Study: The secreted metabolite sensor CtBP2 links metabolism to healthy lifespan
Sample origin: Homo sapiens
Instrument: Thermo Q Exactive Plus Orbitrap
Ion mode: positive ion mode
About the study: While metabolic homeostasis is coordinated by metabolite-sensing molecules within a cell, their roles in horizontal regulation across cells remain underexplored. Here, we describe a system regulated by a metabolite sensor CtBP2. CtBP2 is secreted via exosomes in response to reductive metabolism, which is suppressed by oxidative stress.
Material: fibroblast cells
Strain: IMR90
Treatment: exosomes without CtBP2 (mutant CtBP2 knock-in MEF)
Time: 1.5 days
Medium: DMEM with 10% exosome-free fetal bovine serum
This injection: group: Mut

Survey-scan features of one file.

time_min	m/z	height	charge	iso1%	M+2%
14.23	110.027	3.3e6	-	-	-
14.44	132.077	3.5e5	-	-	-
14.50	132.077	3.7e5	-	-	-
14.68	132.077	3.4e5	-	-	-
14.78	132.077	3.5e5	-	-	-
14.80	132.077	3.5e5	-	-	-
14.91	132.077	3.3e5	-	-	-
14.93	132.077	3.3e5	-	-	-
14.96	132.077	3.4e5	-	-	-
14.99	132.077	3.3e5	-	-	-
15.01	150.969	3.8e5	-	-	-
15.16	132.077	3.4e5	-	-	-
15.28	132.077	3.4e5	-	-	-
15.48	150.969	2.8e5	-	-	-
15.54	132.077	3.3e5	-	-	-
15.58	132.077	3.4e5	-	-	-
15.71	132.077	3.1e5	-	-	-
15.85	150.969	2.2e5	-	-	-
15.98	132.077	3.2e5	-	-	-
16.03	142.026	5.7e5	-	-	-
16.04	142.026	6.2e5	1	2	1
16.05	348.070	2.1e5	1	12	2
16.10	132.077	3.5e5	-	-	-
16.14	132.077	3.2e5	-	-	-
16.17	184.073	2.9e5	-	-	-
16.28	132.077	2.1e5	-	-	-
16.30	156.042	1.9e5	-	-	-
16.31	184.073	1.3e7	1	6	1
16.31	550.205	5.3e5	1	14	-
16.34	184.073	1.4e7	1	0	1
16.34	185.076	7.6e5	1	15	-
16.35	367.139	2.4e6	1	10	2
16.35	65.060	2.0e5	1	4	-
16.36	132.077	2.2e5	-	-	-
16.43	132.077	2.3e5	-	-	-
16.48	132.077	3.0e5	-	-	-
16.54	132.077	3.1e5	-	-	-
16.57	324.059	3.1e5	1	9	2
16.67	132.077	3.1e5	-	-	-
16.73	150.969	3.0e5	1	2	5
16.79	132.077	3.0e5	-	-	-
16.81	132.077	2.9e5	-	-	-
16.90	132.077	2.9e5	-	-	-
16.97	622.029	1.0e6	-	-	-
16.97	132.077	2.9e5	-	-	-
17.04	132.077	2.8e5	-	-	-
17.10	132.077	3.0e5	-	-	-
17.12	132.077	3.0e5	-	-	-
17.21	132.077	2.8e5	-	-	-
17.24	258.110	2.5e5	-	-	-
17.28	332.561	1.7e6	-	-	-
17.29	258.110	2.0e6	-	-	-
17.29	216.063	8.3e5	-	-	-
17.37	132.077	1.8e5	-	-	-
17.39	216.063	2.4e6	1	0	1
17.41	473.165	1.7e5	1	16	3
17.42	258.110	6.7e6	1	9	1
17.42	515.212	6.5e5	1	16	3
17.43	332.561	1.7e6	-	-	-
17.48	332.561	1.8e6	2	24	-
17.49	664.116	3.1e5	-	-	-
17.56	183.086	5.9e5	-	-	-
17.57	165.076	2.6e5	-	-	-
17.58	183.086	5.2e6	-	-	-
17.59	132.077	3.5e5	-	-	-
17.59	129.054	1.9e5	-	-	-
17.61	132.077	4.0e5	-	-	-
17.62	147.065	7.9e5	-	-	-
17.62	111.044	2.5e5	-	-	-
17.62	423.601	2.3e5	-	-	-
17.63	183.086	2.7e7	-	-	-
17.63	165.075	3.2e6	-	-	-
17.64	99.044	3.0e5	-	-	-
17.65	147.065	1.6e6	1	8	-
17.65	200.112	1.1e6	1	6	1
17.66	65.060	5.5e5	-	-	-
17.66	452.321	3.6e5	-	-	-
17.66	85.028	2.8e5	-	-	-
17.67	165.075	7.0e6	-	-	-
17.68	111.044	6.4e5	1	8	-
17.68	354.284	1.6e5	1	18	-
17.69	183.086	7.0e7	-	-	-
17.69	129.054	2.0e6	-	-	-
17.69	85.028	3.3e5	-	-	-
17.69	192.138	1.1e6	-	-	-
17.69	83.049	5.5e5	-	-	-
17.69	87.044	2.0e5	-	-	-
17.70	61.028	1.7e5	-	-	-
17.71	221.042	3.1e7	-	-	-
17.71	387.146	8.0e6	1	11	-
17.71	376.149	4.6e6	2	37	-
17.71	205.068	2.5e6	-	-	-
17.71	392.124	1.8e6	2	24	-
17.71	473.250	8.0e5	-	-	-
17.71	301.085	5.7e5	1	20	-
17.71	384.138	5.1e5	-	-	-
17.71	258.118	2.8e5	-	-	-
17.71	483.164	2.7e5	2	58	-
17.71	115.036	2.5e5	-	-	-
17.71	293.099	2.0e5	-	-	-
17.73	165.076	9.5e6	-	-	-
17.73	87.044	2.3e5	1	7	-
17.73	126.022	1.8e5	-	-	-
17.74	129.054	2.6e6	-	-	-
17.74	308.100	1.7e6	1	10	5
17.74	111.044	9.8e5	1	8	-
17.74	337.258	2.6e5	1	19	-
17.75	183.082	7.3e5	-	-	-
17.75	365.152	5.8e5	-	-	-
17.75	85.028	5.7e5	-	-	-
17.75	175.060	3.5e5	1	14	-
17.75	183.080	3.4e5	-	-	-
17.75	183.079	2.4e5	-	-	-
17.75	117.054	1.5e5	-	-	-
17.76	99.044	7.0e5	1	10	-
17.76	69.033	7.2e5	-	-	-
17.76	183.056	1.9e5	-	-	-
17.77	111.044	1.0e6	-	-	-
17.77	75.044	2.6e5	-	-	-
17.77	193.070	2.1e5	-	-	-
17.78	435.294	1.1e6	1	25	4
17.79	365.164	9.5e7	1	14	2
17.79	165.075	1.1e7	-	-	-
17.79	69.033	8.1e5	-	-	-
17.79	85.028	4.9e5	1	4	-
17.79	183.114	3.0e5	-	-	-
17.80	99.044	8.1e5	-	-	-
17.80	183.092	2.4e5	-	-	-
17.80	148.068	2.4e5	-	-	-
17.81	349.917	1.5e5	-	-	-
17.82	221.042	3.8e6	1	6	8
17.82	387.146	9.8e5	1	15	-
17.82	183.082	8.6e5	1	6	-
17.82	166.079	5.3e5	1	4	-
17.82	205.068	4.0e5	-	-	-
17.82	473.250	2.8e5	1	23	-
17.82	365.149	2.6e5	-	-	-
17.82	285.110	2.0e5	-	-	-
17.82	83.049	6.9e5	-	-	-
17.82	85.028	5.3e5	1	9	-
17.83	166.079	7.2e5	1	3	-
17.84	183.086	9.7e7	1	7	-
17.84	93.055	5.9e5	-	-	-
17.84	365.145	1.7e5	-	-	-
17.85	147.065	3.8e6	-	-	-
17.85	376.149	3.5e5	-	-	-
17.85	185.101	1.9e5	-	-	-
17.85	177.623	1.7e5	-	-	-
17.86	111.044	1.1e6	-	-	-
17.86	166.079	7.3e5	-	-	-
17.86	130.058	2.0e5	1	10	-
17.87	75.044	3.0e5	-	-	-
17.88	83.049	7.2e5	1	7	-
17.88	87.044	2.6e5	1	6	-
17.88	167.080	1.5e5	-	-	-
17.89	129.054	3.1e6	-	-	-
17.89	365.153	5.2e5	-	-	-
17.89	117.054	1.6e5	-	-	-
17.90	111.044	7.9e5	-	-	-
17.90	75.044	1.8e5	-	-	-
17.92	185.090	1.2e6	-	-	-
17.92	99.044	7.8e5	-	-	-
17.93	365.174	6.9e5	-	-	-
17.93	368.172	3.0e5	-	-	-
17.98	392.124	7.2e5	2	25	-
17.98	301.085	2.9e5	2	31	-
17.98	483.164	2.0e5	-	-	-
17.99	221.042	3.4e6	1	5	8
17.99	387.146	1.0e6	1	14	3
17.99	376.149	8.6e5	2	31	-
17.99	65.060	5.9e5	-	-	-
17.99	285.110	5.0e5	2	23	-
17.99	205.068	3.3e5	1	9	-
18.00	220.118	4.4e6	1	8	1
18.00	192.086	3.0e5	-	-	-
18.00	384.138	1.7e5	2	27	-
18.01	200.113	1.6e6	-	-	-
18.02	185.090	2.4e5	-	-	-
18.03	65.060	4.1e5	-	-	-
18.07	132.077	3.3e5	-	-	-
18.13	132.077	3.0e5	-	-	-
18.33	132.065	1.6e5	-	-	-
18.33	183.086	1.9e6	-	-	-
18.33	132.077	3.1e5	-	-	-
18.36	91.039	3.7e5	1	3	-
18.37	181.071	2.6e5	1	6	2
18.39	113.021	2.2e5	1	3	-
18.40	183.086	1.1e6	-	-	-
18.43	132.077	3.2e5	-	-	-
18.46	132.077	3.1e5	-	-	-
18.48	132.077	3.3e5	-	-	-
18.58	132.077	3.5e5	-	-	-
18.60	132.077	3.6e5	-	-	-
18.70	132.077	3.5e5	-	-	-
18.71	148.060	3.9e5	1	5	1
18.84	132.077	4.1e5	-	-	-
18.91	183.086	4.3e5	-	-	-
18.98	183.086	2.7e5	-	-	-
19.02	135.029	1.5e5	-	-	-
19.06	322.076	2.6e6	1	12	2
19.06	89.023	2.2e5	1	3	-
19.07	135.029	2.2e5	-	-	-
19.09	132.077	7.1e5	-	-	-
19.09	89.023	2.3e5	1	3	-
19.11	130.050	3.5e5	-	-	-
19.11	89.023	1.9e5	-	-	-
19.13	132.077	7.5e5	-	-	-
19.16	132.077	7.2e5	-	-	-
19.16	130.050	2.0e6	-	-	-
19.18	259.092	4.5e5	-	-	-
19.23	130.050	3.4e6	1	6	1
19.25	259.092	1.1e6	1	11	1
19.27	312.128	2.2e5	1	12	-
19.27	150.969	2.1e5	-	-	-
19.28	130.050	3.7e6	-	-	-
19.28	132.076	4.2e5	-	-	-
19.30	132.077	3.9e5	-	-	-
19.41	132.077	3.3e5	-	-	-
19.43	132.077	3.4e5	-	-	-
19.54	183.086	2.5e5	-	-	-
19.54	132.077	5.5e5	-	-	-
19.67	132.077	7.8e5	-	-	-
19.69	132.077	8.2e5	-	-	-
19.78	132.077	8.2e5	-	-	-
19.80	132.077	8.5e5	-	-	-
19.81	132.077	7.8e5	-	-	-
19.83	132.077	7.3e5	-	-	-
19.87	132.077	6.2e5	-	-	-
19.92	132.077	5.3e5	-	-	-
19.92	147.029	3.4e5	-	-	-
19.95	193.034	6.6e5	-	-	-
19.95	210.061	6.2e5	-	-	-
19.96	175.024	2.8e5	-	-	-
19.99	132.077	4.7e5	-	-	-
19.99	129.018	4.4e5	-	-	-
20.02	193.034	1.1e6	1	6	2
20.02	210.061	1.0e6	1	6	1
20.02	385.061	3.7e5	1	12	3
20.02	139.002	2.7e5	1	6	-
20.03	147.029	8.7e5	1	5	-
20.03	175.024	4.4e5	1	6	1
20.03	157.013	2.6e5	1	6	-
20.04	407.043	1.6e5	1	14	3
20.05	129.018	4.1e5	1	5	1
20.06	147.029	8.0e5	-	-	-
20.13	132.077	6.2e5	1	0	-
20.20	183.086	3.0e5	-	-	-
20.22	132.077	7.0e5	-	-	-
20.30	132.077	7.2e5	-	-	-
20.37	310.113	3.3e5	1	12	2
20.44	132.077	8.6e5	1	0	-
20.54	132.077	9.2e5	-	-	-
20.62	132.077	9.5e5	-	-	-
20.66	132.077	9.6e5	-	-	-
20.78	132.077	8.8e5	-	-	-
20.78	212.043	7.9e5	-	-	-
20.83	132.077	7.5e5	-	-	-
20.87	212.043	2.4e6	-	-	-
20.90	183.086	1.6e5	-	-	-
20.91	212.043	2.7e6	1	0	1
20.91	423.079	2.6e5	1	8	2
21.18	183.086	1.9e5	-	-	-
21.32	150.969	2.8e5	1	2	10
